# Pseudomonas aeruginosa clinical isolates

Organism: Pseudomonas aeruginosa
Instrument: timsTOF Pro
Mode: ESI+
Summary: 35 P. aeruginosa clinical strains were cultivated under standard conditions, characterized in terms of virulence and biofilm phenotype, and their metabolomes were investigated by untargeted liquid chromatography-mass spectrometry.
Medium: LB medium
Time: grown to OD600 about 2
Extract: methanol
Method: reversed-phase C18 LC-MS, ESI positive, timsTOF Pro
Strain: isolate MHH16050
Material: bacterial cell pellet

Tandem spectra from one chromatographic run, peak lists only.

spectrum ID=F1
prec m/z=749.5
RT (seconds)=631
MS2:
70.7;999
71.7;85
84.6;96
86.6;387
120.3;114
127.3;322
155.1;204
183.0;197
210.9;275
284.9;70
442.2;169
514.2;109
629.5;131
749.5;106

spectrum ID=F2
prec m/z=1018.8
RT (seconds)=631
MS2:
70.7;999
86.6;148
120.3;82
127.3;231
136.2;457
155.1;160
183.0;78
185.0;90
216.9;100
228.9;192
383.6;203
631.5;233
798.9;99
1018.8;147

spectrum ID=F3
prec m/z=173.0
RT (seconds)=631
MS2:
65.7;69
67.7;55
77.6;155
81.6;58
91.5;76
92.5;65
117.3;106
130.2;84
144.1;107
145.1;63
147.1;86
171.0;62
173.0;51
173.0;999

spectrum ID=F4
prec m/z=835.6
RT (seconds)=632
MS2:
70.7;682
86.6;414
120.3;284
169.1;283
196.9;411
198.9;339
226.9;276
228.9;268
229.9;520
244.9;440
296.0;298
344.2;365
732.0;999
733.1;541

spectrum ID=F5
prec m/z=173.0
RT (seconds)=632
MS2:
79.6;69
91.5;67
95.5;105
104.4;98
105.4;62
106.4;131
109.3;73
114.4;66
118.3;75
131.2;80
132.2;73
143.1;64
144.1;64
173.0;999

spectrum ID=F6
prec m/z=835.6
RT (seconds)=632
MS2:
70.7;553
119.3;233
120.3;220
169.1;417
196.9;415
198.9;300
226.9;215
229.9;319
244.9;215
344.2;912
630.5;223
732.0;999
733.1;392
835.6;279

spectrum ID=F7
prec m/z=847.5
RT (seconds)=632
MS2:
70.7;185
74.7;106
84.6;110
119.3;74
120.3;79
155.1;83
196.9;116
198.9;105
226.9;69
229.9;170
344.2;83
677.1;86
838.2;131
847.5;999

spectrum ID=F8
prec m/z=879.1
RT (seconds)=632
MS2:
70.7;999
86.6;334
133.2;358
169.1;251
170.1;279
229.9;796
239.9;293
243.9;224
244.9;241
310.1;238
360.3;255
740.3;286
760.8;282
877.5;255

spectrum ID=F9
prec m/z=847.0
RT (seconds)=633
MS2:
70.7;153
119.3;47
194.9;45
196.9;87
198.9;57
229.9;162
331.1;43
344.2;67
345.2;36
728.9;34
732.0;49
733.1;36
837.7;57
847.0;999

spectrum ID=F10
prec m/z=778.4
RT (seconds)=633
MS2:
70.7;959
72.7;340
98.5;131
99.5;69
120.3;361
168.0;70
171.1;167
199.0;109
228.9;75
278.9;94
474.6;999
475.6;153
575.3;99
576.4;69

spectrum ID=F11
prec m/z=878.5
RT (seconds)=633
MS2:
70.7;911
126.3;203
133.2;210
169.1;206
183.0;495
210.9;380
225.9;213
229.9;999
230.9;190
310.1;170
325.1;242
740.3;174
878.5;285
878.6;288

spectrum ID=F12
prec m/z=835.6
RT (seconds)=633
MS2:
70.7;479
119.3;209
120.3;167
169.1;213
196.9;384
198.9;256
226.9;232
229.9;217
244.9;194
296.0;185
342.2;253
344.2;705
732.0;999
733.1;483

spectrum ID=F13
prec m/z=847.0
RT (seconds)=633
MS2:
70.7;200
119.3;189
140.2;97
169.1;115
194.9;120
196.9;220
198.9;100
226.9;117
229.9;320
331.1;87
344.2;144
837.7;127
838.2;111
847.0;999

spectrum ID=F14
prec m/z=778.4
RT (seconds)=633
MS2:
70.7;999
71.7;80
72.7;391
98.5;95
120.3;213
171.1;51
199.0;159
228.9;60
278.9;64
376.5;64
474.6;640
475.6;173
575.3;59
576.4;42

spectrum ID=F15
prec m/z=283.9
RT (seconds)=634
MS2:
86.6;42
115.3;151
116.3;59
118.3;44
140.1;454
141.1;73
166.0;56
167.0;89
181.0;43
182.0;47
254.8;55
256.8;59
281.9;86
283.9;999

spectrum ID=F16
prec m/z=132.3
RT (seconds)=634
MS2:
57.8;71
68.7;85
69.7;62
71.7;89
86.6;999
87.6;142
88.5;55
90.5;99
91.5;64
91.5;96
91.5;101
92.5;82
95.5;57
104.4;87

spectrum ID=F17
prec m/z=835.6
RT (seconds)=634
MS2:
70.7;278
120.3;115
169.1;218
196.9;209
198.9;172
226.9;229
229.9;150
296.0;133
344.2;623
630.5;128
713.5;194
732.0;999
733.1;275
835.6;192

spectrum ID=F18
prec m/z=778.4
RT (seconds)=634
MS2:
70.7;965
71.7;75
72.7;581
86.6;50
98.5;110
120.3;340
169.1;53
171.1;208
199.0;106
216.9;128
229.9;62
474.6;999
475.6;316
575.3;56

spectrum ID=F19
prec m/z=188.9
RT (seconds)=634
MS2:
68.7;90
69.7;75
89.5;97
91.5;202
103.4;73
118.3;93
126.7;87
143.2;117
144.1;71
154.1;70
171.0;455
172.0;176
189.0;999
189.0;68

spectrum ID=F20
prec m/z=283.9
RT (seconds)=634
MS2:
111.4;47
115.3;280
140.1;537
141.1;117
143.1;63
154.1;48
158.1;49
166.0;76
167.0;296
254.8;64
255.8;155
263.9;52
281.9;103
283.9;999

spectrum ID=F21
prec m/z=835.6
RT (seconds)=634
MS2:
70.7;318
169.1;173
196.9;159
198.9;180
226.9;231
229.9;211
244.9;142
296.0;158
342.2;170
344.2;525
630.5;157
732.0;999
733.1;383
835.6;274

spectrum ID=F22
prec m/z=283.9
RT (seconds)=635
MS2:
72.7;31
86.6;44
115.3;122
117.3;74
140.1;593
167.0;182
168.0;59
182.9;42
254.8;43
255.8;48
256.8;41
281.9;98
283.9;999
283.9;32

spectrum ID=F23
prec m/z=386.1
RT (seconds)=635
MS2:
55.8;56
70.7;999
71.7;64
72.7;641
86.6;390
120.3;446
126.3;81
132.3;62
167.1;54
169.1;95
171.1;115
196.9;119
199.0;288
298.0;52

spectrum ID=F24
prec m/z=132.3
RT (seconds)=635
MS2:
45.9;129
47.8;107
55.8;97
58.8;107
63.7;102
84.6;151
86.6;999
87.3;45
87.5;35
88.5;117
91.5;89
119.2;121

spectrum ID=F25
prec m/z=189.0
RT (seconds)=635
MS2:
78.6;137
89.5;74
91.5;160
95.5;82
115.3;72
117.3;118
118.3;202
135.2;93
143.1;82
143.2;76
144.2;107
169.0;114
171.0;294
189.0;999

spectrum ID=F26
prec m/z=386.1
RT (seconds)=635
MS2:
70.7;999
71.7;38
72.7;758
86.6;331
98.5;40
120.3;324
132.3;46
169.1;48
171.1;105
184.0;50
194.9;70
197.0;70
199.0;215
278.9;42

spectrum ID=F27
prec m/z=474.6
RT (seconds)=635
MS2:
70.7;798
86.6;175
91.5;610
92.5;147
118.3;473
132.2;201
145.2;243
174.0;489
214.9;180
214.9;999
230.9;460
242.9;137
258.9;381
360.3;579

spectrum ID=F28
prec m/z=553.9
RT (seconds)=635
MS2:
55.8;98
70.7;999
72.7;623
74.7;121
84.6;88
86.6;106
98.5;135
118.3;141
119.3;99
120.3;188
169.1;249
226.9;133
228.9;145
229.9;182

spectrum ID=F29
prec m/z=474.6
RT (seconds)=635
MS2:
70.7;944
91.5;796
116.3;168
118.3;333
132.2;107
145.2;208
174.0;627
214.9;999
228.9;113
230.9;557
258.9;577
259.9;106
360.3;249
474.6;168

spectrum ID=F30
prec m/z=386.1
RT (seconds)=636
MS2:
55.8;71
70.7;999
72.7;561
86.6;228
120.3;297
121.3;101
126.3;84
132.3;57
171.1;127
172.1;65
194.9;57
199.0;218
216.9;49
244.9;45
